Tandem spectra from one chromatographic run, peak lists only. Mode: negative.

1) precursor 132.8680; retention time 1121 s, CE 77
132.868 999
115.004 128
107.922 79
71.014 89

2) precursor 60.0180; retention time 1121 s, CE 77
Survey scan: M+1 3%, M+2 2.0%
60.017 999
59.986 6

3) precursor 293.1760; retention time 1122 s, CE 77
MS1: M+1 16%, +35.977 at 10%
293.180 55
236.106 687
221.183 46
221.155 999
220.147 493
192.117 50
96.961 35
71.014 61

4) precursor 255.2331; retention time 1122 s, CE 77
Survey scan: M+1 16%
255.233 999
154.948 24

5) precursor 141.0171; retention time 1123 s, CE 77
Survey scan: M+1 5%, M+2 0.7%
138.045 23
59.014 999

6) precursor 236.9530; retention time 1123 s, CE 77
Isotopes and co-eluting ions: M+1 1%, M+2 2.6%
144.906 37
116.929 999
100.934 64
99.926 298
58.030 30
50.058 28

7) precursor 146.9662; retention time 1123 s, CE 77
120.087 28
87.927 24
61.988 999
45.994 36

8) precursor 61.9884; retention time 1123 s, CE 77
61.988 999
45.994 65

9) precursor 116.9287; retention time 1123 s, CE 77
116.929 999
99.926 347
61.611 15
61.606 14
61.491 13
52.350 14

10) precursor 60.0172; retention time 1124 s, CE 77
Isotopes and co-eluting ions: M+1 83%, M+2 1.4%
60.017 999

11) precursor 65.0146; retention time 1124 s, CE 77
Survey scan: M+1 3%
65.015 999
64.007 33

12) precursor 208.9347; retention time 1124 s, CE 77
171.318 873
142.575 999
111.893 779
65.761 787
53.821 758

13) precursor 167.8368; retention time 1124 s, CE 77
167.836 97
164.885 77
145.517 91
137.616 77
132.868 999
86.338 80
83.718 77
62.327 83
55.743 87
55.672 93
42.328 72
40.620 72

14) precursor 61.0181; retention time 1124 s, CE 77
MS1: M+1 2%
61.018 999
60.993 12

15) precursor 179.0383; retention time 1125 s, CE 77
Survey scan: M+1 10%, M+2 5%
137.752 799
134.921 999
95.347 858

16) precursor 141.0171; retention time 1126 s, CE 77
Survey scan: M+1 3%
113.071 28
97.000 21
67.063 23
59.014 999
50.053 22

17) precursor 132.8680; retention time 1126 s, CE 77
132.868 999
104.031 89
97.997 91
65.015 168

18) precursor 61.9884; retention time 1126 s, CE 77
61.988 999
45.994 69

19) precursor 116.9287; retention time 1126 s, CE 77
116.929 999
99.926 350
90.010 22
45.074 13

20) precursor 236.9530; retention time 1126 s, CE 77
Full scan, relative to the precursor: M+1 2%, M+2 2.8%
189.218 31
162.918 42
147.856 28
116.929 999
100.934 30
99.926 295

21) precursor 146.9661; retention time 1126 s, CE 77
135.676 30
101.574 30
93.165 33
61.988 999
49.056 34
45.994 81
45.259 33

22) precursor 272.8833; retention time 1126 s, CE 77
272.884 156
247.773 85
116.929 999
99.926 316

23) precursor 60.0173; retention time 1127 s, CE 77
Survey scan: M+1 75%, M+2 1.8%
60.017 999
59.986 5

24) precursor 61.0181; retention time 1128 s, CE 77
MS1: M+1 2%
61.018 999
60.993 15

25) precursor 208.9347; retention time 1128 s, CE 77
133.548 999
99.620 996
89.343 824
57.918 921

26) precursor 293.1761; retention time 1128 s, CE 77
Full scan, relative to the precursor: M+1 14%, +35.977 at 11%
293.178 59
274.883 30
236.106 660
221.155 999
220.147 474
218.094 21
193.161 23
192.116 76
96.961 45
71.014 50

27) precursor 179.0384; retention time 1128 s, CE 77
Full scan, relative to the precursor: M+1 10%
162.889 999
128.078 993
48.938 934

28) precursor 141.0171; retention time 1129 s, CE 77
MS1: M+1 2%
113.071 29
59.895 21
59.014 999

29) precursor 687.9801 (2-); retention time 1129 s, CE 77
293.351 241
281.248 429
255.233 816
253.217 999
231.495 245

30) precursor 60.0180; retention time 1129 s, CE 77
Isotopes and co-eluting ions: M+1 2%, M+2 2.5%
60.017 999
59.985 9

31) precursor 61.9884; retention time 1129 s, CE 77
61.988 999
45.994 66

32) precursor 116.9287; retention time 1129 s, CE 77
116.929 999
99.926 399
58.045 13
45.952 15

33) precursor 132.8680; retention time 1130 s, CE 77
132.868 999
106.041 132
80.869 81
65.015 196
41.981 76

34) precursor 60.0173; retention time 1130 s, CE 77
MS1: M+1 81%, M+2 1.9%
60.017 999
59.986 9

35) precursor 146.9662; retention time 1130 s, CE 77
126.046 34
101.277 29
75.843 26
61.988 999
54.219 29

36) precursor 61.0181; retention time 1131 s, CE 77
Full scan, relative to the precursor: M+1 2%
61.018 999
60.993 11

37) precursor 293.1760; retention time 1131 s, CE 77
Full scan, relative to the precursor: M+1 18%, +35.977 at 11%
293.180 56
274.881 22
236.106 695
236.075 30
221.155 999
220.147 566
193.159 34
192.115 90
96.960 51
71.014 73

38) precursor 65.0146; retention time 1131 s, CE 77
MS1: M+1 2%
65.015 999
64.007 31

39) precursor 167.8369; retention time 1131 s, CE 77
134.524 66
132.868 999
127.198 81
86.562 68
56.057 83
49.940 71
49.701 72

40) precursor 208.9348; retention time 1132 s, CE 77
184.435 953
97.778 999

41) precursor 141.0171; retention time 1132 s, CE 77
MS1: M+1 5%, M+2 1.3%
113.071 25
59.014 999
42.046 22
40.018 24

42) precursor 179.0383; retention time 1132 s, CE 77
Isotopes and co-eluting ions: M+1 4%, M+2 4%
177.001 999
155.395 984
98.100 957
95.527 971

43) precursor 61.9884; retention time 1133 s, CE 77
61.988 999
45.994 61

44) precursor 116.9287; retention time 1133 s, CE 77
116.929 999
99.926 400
90.010 14

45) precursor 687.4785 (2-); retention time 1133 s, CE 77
489.528 404
489.368 359
281.248 912
255.233 999
253.217 788
232.877 300

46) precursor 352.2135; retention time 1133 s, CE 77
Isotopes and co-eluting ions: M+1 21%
334.612 837
242.397 828
235.123 888
163.743 855
132.353 944
112.334 929
84.706 999
80.065 833
60.811 962
55.580 926

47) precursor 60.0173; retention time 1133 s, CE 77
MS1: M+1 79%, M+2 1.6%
60.017 999
59.985 9

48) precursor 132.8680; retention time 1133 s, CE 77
132.868 999
102.137 76
65.015 119

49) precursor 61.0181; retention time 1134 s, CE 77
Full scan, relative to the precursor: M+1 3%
61.018 999
60.993 15

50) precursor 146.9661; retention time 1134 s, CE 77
63.920 28
61.988 999
52.991 24
52.985 27
45.994 32

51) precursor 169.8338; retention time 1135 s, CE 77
169.835 226
139.143 79
134.865 999
132.868 307

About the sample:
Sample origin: Escherichia coli
Instrument: Thermo Orbitrap Exploris 240
Preparation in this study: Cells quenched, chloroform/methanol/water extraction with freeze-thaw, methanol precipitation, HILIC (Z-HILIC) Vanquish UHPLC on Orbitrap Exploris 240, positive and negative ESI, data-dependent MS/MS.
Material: bacterial cell pellet
Strain: clinical isolate
Time: 2 h
Dose: 4x MIC
Title: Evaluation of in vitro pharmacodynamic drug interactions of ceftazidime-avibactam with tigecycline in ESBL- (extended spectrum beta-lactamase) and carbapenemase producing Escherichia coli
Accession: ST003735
